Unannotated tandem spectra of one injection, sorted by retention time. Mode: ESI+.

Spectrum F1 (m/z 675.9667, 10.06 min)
strong (>30%): 675.967
medium (5-30%): 87.049 99.085 115.079 157.127 215.169 429.292 631.424 652.958
weak (<5%): 371.253

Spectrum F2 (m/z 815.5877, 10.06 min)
strong (>30%): 815.576
medium (5-30%): 87.048 117.094 175.136 186.127 215.150 447.302 563.388 621.435 679.475

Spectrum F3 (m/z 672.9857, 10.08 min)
strong (>30%): 157.125 669.448 669.943
medium (5-30%): 87.046 99.082 115.077 215.160 444.776 670.446 670.955

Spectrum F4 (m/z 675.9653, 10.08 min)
strong (>30%): 675.966
medium (5-30%): 157.126 652.463
weak (<5%): 87.045 177.124 200.960 215.168 429.290 652.967 653.960

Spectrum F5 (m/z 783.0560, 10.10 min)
strong (>30%): 87.046 203.132
medium (5-30%): 117.095 145.088 157.126 200.125 204.133 233.178 261.176 417.255

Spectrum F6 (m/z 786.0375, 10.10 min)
strong (>30%): 786.036
medium (5-30%): 87.047 203.134
weak (<5%): 200.127 229.150 261.177 417.259 591.385 783.050 783.558

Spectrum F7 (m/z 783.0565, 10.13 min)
strong (>30%): 87.046
medium (5-30%): 117.093 145.088 175.138 200.127 203.132 233.179 261.175 475.297 591.384

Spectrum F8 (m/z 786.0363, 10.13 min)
strong (>30%): 786.035
medium (5-30%): 87.046 200.128 203.133
weak (<5%): 145.090 261.175 319.223 341.201 417.259 765.513

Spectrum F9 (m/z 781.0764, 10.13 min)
strong (>30%): 87.047 203.133
medium (5-30%): 117.094 145.091 175.136 200.126 204.137 229.149 261.175 417.253

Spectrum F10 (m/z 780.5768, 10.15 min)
strong (>30%): 87.046 203.133
medium (5-30%): 117.094 175.138 200.127 233.179 261.177 341.200 417.256 762.538

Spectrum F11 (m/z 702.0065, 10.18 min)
strong (>30%): 157.126 226.957 698.468 698.971 699.473
medium (5-30%): 99.084 117.092 158.966 215.171 699.975

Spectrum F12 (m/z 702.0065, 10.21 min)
strong (>30%): 157.127 226.958 698.467 698.967
medium (5-30%): 99.082 158.969 487.334 681.492 699.477 699.981

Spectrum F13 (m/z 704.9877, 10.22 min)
strong (>30%): 704.987
medium (5-30%): 115.081 157.128 177.123 226.957 681.484 681.989 682.493
weak (<5%): 411.277 429.288

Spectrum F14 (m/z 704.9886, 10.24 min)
strong (>30%): 704.987
medium (5-30%): 99.084 157.126 158.969 226.957 681.483
weak (<5%): 200.957 429.293 681.983 683.968

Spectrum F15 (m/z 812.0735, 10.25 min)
strong (>30%): 87.046 203.134
medium (5-30%): 81.033 117.094 145.088 175.138 200.128 216.929 229.148 261.174

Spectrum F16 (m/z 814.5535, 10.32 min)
strong (>30%): 814.555
medium (5-30%): 87.046 203.132
weak (<5%): 145.089 200.126 229.148 261.177 417.251 812.075 812.586

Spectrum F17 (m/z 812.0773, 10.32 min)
strong (>30%): 87.046 203.133
medium (5-30%): 117.094 145.090 175.139 200.127 229.151 261.175 475.297 812.071

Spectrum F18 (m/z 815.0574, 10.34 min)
strong (>30%): 815.057
medium (5-30%): 87.045 203.134
weak (<5%): 145.088 200.127 261.176 341.202 417.254 812.079 812.584

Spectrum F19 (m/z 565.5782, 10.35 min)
strong (>30%): 226.956 282.286 310.318
medium (5-30%): 158.970 281.302 283.290 299.312 309.335 311.321 327.346

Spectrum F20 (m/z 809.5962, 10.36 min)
strong (>30%): 87.046 203.134
medium (5-30%): 88.049 145.090 175.137 200.128 229.149 261.175 359.216 807.555

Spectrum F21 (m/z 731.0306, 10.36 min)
strong (>30%): 157.125 727.490 727.998 728.495 728.993
medium (5-30%): 87.046 158.968 226.955 710.505 729.506

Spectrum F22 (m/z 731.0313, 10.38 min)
strong (>30%): 157.126 226.956 727.488 727.991 728.493
medium (5-30%): 115.077 158.969 215.171 728.418 728.995

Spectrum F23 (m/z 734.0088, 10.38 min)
strong (>30%): 734.011
medium (5-30%): 157.126 215.170 226.957
weak (<5%): 99.083 177.121 353.235 429.288 710.510 710.997

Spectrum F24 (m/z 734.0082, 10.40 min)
strong (>30%): 734.009
medium (5-30%): 99.083 115.076 157.128 177.121 226.957
weak (<5%): 87.046 215.167 429.290 710.493

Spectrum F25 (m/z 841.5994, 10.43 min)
strong (>30%): 87.046 203.133
medium (5-30%): 117.095 145.090 157.126 175.137 200.126 226.954 233.183 261.169

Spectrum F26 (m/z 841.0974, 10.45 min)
strong (>30%): 87.046 203.133
medium (5-30%): 117.094 145.088 175.138 200.125 226.959 261.177 319.220 841.097

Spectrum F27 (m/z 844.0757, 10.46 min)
strong (>30%): 844.077
medium (5-30%): 87.046 203.133 841.596
weak (<5%): 145.089 200.128 261.176 341.204 823.564 841.097

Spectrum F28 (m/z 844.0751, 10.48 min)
strong (>30%): 844.077
medium (5-30%): 87.046 200.127 203.134
weak (<5%): 229.149 341.199 821.080 841.098 841.603 842.098

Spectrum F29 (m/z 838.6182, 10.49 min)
strong (>30%): 87.046 203.134
medium (5-30%): 117.093 145.089 175.138 200.125 226.956 233.181 258.168 261.176

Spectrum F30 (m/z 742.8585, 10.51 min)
strong (>30%): 87.045 117.095 200.124 203.134 226.956 233.183 417.250
medium (5-30%): 157.126 258.172 729.178

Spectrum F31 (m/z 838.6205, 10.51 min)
strong (>30%): 87.045 203.132
medium (5-30%): 145.090 157.126 200.126 226.957 233.183 261.176 417.254 533.346

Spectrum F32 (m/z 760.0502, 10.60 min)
strong (>30%): 99.083 157.127 226.957 756.511 757.012 757.515
medium (5-30%): 215.169 216.927 352.908 758.028

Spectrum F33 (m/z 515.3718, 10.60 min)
strong (>30%): 515.364
medium (5-30%): 158.967 226.957
weak (<5%): 107.970 252.884

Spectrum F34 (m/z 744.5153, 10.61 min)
strong (>30%): 87.046 744.512
medium (5-30%): 81.033 145.089 175.138 200.126 203.135 226.956 591.386 741.515

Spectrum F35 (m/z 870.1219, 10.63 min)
strong (>30%): 87.046
medium (5-30%): 81.032 117.094 200.125 203.133 226.956 233.182 261.177 319.219 870.119

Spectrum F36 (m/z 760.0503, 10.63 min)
strong (>30%): 157.127 226.956 756.509 757.013 757.516
medium (5-30%): 99.084 158.968 215.169 216.928 758.015

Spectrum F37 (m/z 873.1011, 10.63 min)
strong (>30%): 873.099
medium (5-30%): 87.046 203.132 261.176 870.625
weak (<5%): 145.088 200.126 226.956 229.150 870.115

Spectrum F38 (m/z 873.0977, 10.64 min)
strong (>30%): 873.099
medium (5-30%): 87.046 200.127 203.133 870.617
weak (<5%): 226.957 229.150 258.172 261.174 870.124

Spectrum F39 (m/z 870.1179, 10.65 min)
strong (>30%): 87.046 200.127 203.132
medium (5-30%): 117.095 145.090 229.148 261.175 319.220 341.200 870.117

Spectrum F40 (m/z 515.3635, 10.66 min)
strong (>30%): 515.365
medium (5-30%): 90.978 158.967 226.955 469.326
weak (<5%): 302.866 513.421

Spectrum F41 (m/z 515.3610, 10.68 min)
strong (>30%): 515.365
medium (5-30%): 90.980 107.971 158.967 184.897 226.959 513.357 513.426

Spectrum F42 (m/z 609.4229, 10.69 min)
strong (>30%): 609.428
medium (5-30%): 87.046 90.980 117.092 158.969 200.956 244.174 282.288 389.256 563.392

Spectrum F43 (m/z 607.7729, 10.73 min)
strong (>30%): 87.045 158.967 200.959 216.930 604.418 605.407
medium (5-30%): 226.960 310.318 409.288 447.301

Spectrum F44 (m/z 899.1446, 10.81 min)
strong (>30%): 87.046 203.131
medium (5-30%): 88.050 117.094 145.089 175.136 200.125 226.954 229.146 261.173

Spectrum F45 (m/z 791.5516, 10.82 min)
strong (>30%): 791.549
medium (5-30%): 99.081 157.127 206.144 218.924 226.957
weak (<5%): 216.928 371.243 429.282 768.553

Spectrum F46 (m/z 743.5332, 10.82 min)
strong (>30%): 87.047 157.122 175.135 203.131 216.929 226.957 438.293 438.798 447.302 741.500

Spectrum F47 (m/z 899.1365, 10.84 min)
strong (>30%): 87.046 203.131
medium (5-30%): 117.094 145.088 200.127 226.956 233.183 261.175 319.220 899.147

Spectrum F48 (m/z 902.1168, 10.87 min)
strong (>30%): 902.119
medium (5-30%): 87.046 145.091 203.131 226.956 261.175 899.641
weak (<5%): 200.126 229.148 899.129

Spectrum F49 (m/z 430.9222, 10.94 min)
strong (>30%): 90.979 158.967 226.956 429.293
medium (5-30%): 184.889 428.315
weak (<5%): 163.000

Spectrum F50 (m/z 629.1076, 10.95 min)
strong (>30%): 629.107
medium (5-30%): 90.979 158.967 218.925 226.957 389.259 447.302
weak (<5%): 429.298 505.348 563.395

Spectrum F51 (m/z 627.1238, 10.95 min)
strong (>30%): 158.967 216.927 226.958 389.262 621.428
medium (5-30%): 117.094 175.137 447.301 505.342 625.414

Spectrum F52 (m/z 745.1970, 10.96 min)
strong (>30%): 745.188
medium (5-30%): 157.126 158.967 186.126 203.132 389.259 409.276 641.448 679.478 737.507

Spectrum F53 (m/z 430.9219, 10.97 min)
strong (>30%): 90.978 158.968 226.957 429.291
medium (5-30%): 428.315

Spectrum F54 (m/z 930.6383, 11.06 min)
strong (>30%): 930.638
medium (5-30%): 87.046 145.088 203.130 216.925 226.956 261.175 928.161 928.656
weak (<5%): 309.286

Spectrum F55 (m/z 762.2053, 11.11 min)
strong (>30%): 87.045 216.926 226.956
medium (5-30%): 158.967 203.130 218.923 261.175 352.909 417.254 533.344

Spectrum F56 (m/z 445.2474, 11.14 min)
strong (>30%): 399.242 445.249
medium (5-30%): 90.978 158.969 175.039 175.961 341.198 400.243 443.339

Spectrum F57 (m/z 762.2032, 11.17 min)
strong (>30%): 87.046 216.928 226.955
medium (5-30%): 81.034 99.081 158.966 203.132 352.901 417.251 727.993

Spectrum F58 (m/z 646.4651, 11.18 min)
strong (>30%): 117.093 157.123 158.965 226.956 389.262 409.268 438.292 447.300 505.342 563.387

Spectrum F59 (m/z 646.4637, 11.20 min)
strong (>30%): 226.956 313.204 331.218 389.257 438.302 438.793 447.295 505.344 563.386 621.429

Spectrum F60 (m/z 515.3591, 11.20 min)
strong (>30%): 515.362
medium (5-30%): 90.978 107.968 158.965 226.956
weak (<5%): 176.067

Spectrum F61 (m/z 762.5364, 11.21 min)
strong (>30%): 87.045 216.926 226.957
medium (5-30%): 117.091 203.131 233.179 352.902 420.897 748.532 762.528

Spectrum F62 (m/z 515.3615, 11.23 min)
strong (>30%): 515.362
medium (5-30%): 90.979 107.969 158.968 175.036 184.892 226.956

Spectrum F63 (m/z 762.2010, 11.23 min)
strong (>30%): 87.045 117.093 216.925 226.956 352.902
medium (5-30%): 158.968 186.129 200.124 203.131 417.254

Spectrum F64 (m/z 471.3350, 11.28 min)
strong (>30%): 471.336
medium (5-30%): 135.007
weak (<5%): 90.977

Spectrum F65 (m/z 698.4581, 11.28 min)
strong (>30%): 226.955 698.461
medium (5-30%): 158.967 218.928 362.931 430.920 675.473 696.817
weak (<5%): 87.044 695.597

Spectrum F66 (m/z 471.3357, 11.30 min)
strong (>30%): 471.337
weak (<5%): 132.991 469.318

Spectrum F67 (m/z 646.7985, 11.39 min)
strong (>30%): 87.044 90.978 158.965 186.126 226.953 389.255 447.296 505.340 621.420 622.431

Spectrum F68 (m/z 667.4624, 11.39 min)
strong (>30%): 158.967 226.954 667.466
medium (5-30%): 87.044 117.094 203.132 362.929 389.252 648.117 648.787

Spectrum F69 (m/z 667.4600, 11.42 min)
strong (>30%): 226.955 667.457
medium (5-30%): 87.045 90.978 158.965 203.132 341.199 389.252 429.287 447.302

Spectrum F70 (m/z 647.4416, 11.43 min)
strong (>30%): 647.439
medium (5-30%): 107.968 158.968 216.927 226.955 389.256 438.294 496.341 611.398 645.422

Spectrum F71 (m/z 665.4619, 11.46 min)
strong (>30%): 87.046 158.967 226.956
medium (5-30%): 90.980 117.093 175.136 186.128 203.132 417.254 505.337

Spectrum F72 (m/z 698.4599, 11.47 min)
strong (>30%): 226.955 698.458
medium (5-30%): 90.978 158.967 216.924 362.929 417.251
weak (<5%): 87.047

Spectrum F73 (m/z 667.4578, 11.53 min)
strong (>30%): 667.459
medium (5-30%): 87.045 158.967 226.955 438.291 447.300 621.421
weak (<5%): 117.091 380.256 409.274

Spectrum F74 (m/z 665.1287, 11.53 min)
strong (>30%): 87.046 117.093 158.967 226.955 505.343 621.425
medium (5-30%): 380.252 389.257 409.275 563.381

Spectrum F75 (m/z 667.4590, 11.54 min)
strong (>30%): 667.459
medium (5-30%): 87.044 158.965 226.955 380.254 409.279 467.317
weak (<5%): 117.090 203.131 505.337

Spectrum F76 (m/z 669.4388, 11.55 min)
strong (>30%): 666.780 667.115 667.459 667.796
medium (5-30%): 87.046 158.967 226.955 669.439
weak (<5%): 667.355 667.700

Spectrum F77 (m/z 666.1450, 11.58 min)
strong (>30%): 87.044 158.966 226.954 438.295 447.293
medium (5-30%): 90.976 117.093 380.255 505.343 621.425

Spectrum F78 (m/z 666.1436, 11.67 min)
strong (>30%): 158.966 226.952
medium (5-30%): 87.044 117.093 380.253 389.250 447.294 496.328 563.376 621.420

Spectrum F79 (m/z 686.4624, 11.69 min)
strong (>30%): 686.462
medium (5-30%): 87.045 226.953 667.795
weak (<5%): 203.132 475.301 667.465 668.132 671.125 684.959

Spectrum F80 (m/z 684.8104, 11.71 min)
strong (>30%): 87.045 226.956
medium (5-30%): 117.094 175.131 203.132 417.246 447.301 475.288 533.339 670.789

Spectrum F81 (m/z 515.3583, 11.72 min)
strong (>30%): 515.359
medium (5-30%): 90.980 158.967 176.071 226.954 469.314 513.380
weak (<5%): 175.034

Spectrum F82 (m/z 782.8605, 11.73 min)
strong (>30%): 87.045 782.865
medium (5-30%): 90.978 145.088 200.125 203.131 226.953 243.945 452.293 779.519

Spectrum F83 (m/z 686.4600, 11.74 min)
strong (>30%): 686.460
medium (5-30%): 87.046 203.133
weak (<5%): 117.091 175.133 200.125 226.953 394.254 447.302 670.783

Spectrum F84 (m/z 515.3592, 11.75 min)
strong (>30%): 515.359
medium (5-30%): 90.977 158.966 175.036 226.955 469.323
weak (<5%): 107.967 175.955

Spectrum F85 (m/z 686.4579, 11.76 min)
strong (>30%): 686.459
medium (5-30%): 87.045 226.954
weak (<5%): 203.130 467.319 475.293 670.780 671.123 679.464 683.445

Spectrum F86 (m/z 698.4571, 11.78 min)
strong (>30%): 158.966 226.954 698.456
medium (5-30%): 90.979 362.929 559.525 560.521 695.465 695.805 696.140

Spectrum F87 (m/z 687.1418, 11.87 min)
strong (>30%): 687.141
medium (5-30%): 409.273 447.297 467.313 505.342
weak (<5%): 117.092 226.955 389.250 621.423 679.466

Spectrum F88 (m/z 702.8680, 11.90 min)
strong (>30%): 226.954
medium (5-30%): 87.044 90.976 158.965 200.124 227.961 294.942 362.929 699.460 699.952

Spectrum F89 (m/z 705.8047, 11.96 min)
strong (>30%): 226.954 705.804
medium (5-30%): 87.045 90.977 158.966 227.956 362.929 430.917 686.808 687.142

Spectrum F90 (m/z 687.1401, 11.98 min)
strong (>30%): 687.143
medium (5-30%): 226.954 380.254 409.268 438.290 679.463
weak (<5%): 409.776 563.378 621.425 685.449

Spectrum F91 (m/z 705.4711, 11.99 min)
strong (>30%): 226.953 705.471
medium (5-30%): 87.045 90.977 158.966 203.129 227.957 362.929 430.913 686.797

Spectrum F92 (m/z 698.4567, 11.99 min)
strong (>30%): 226.954 698.458
medium (5-30%): 87.044 90.979 117.093 158.964 294.939 362.930
weak (<5%): 200.127 695.472

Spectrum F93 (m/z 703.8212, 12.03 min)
strong (>30%): 158.966 226.953
medium (5-30%): 87.046 90.978 117.093 200.123 341.196 362.931 690.471 690.808

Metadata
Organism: Mus musculus
Instrument: maXis
Study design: Mouse samples analysed by C18 reversed-phase LC-MS/MS in 96-well plate format as part of a SEED project.
Preparation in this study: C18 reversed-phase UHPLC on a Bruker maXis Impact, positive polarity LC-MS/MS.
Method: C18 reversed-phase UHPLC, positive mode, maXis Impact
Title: SEED - select analysis files
Repository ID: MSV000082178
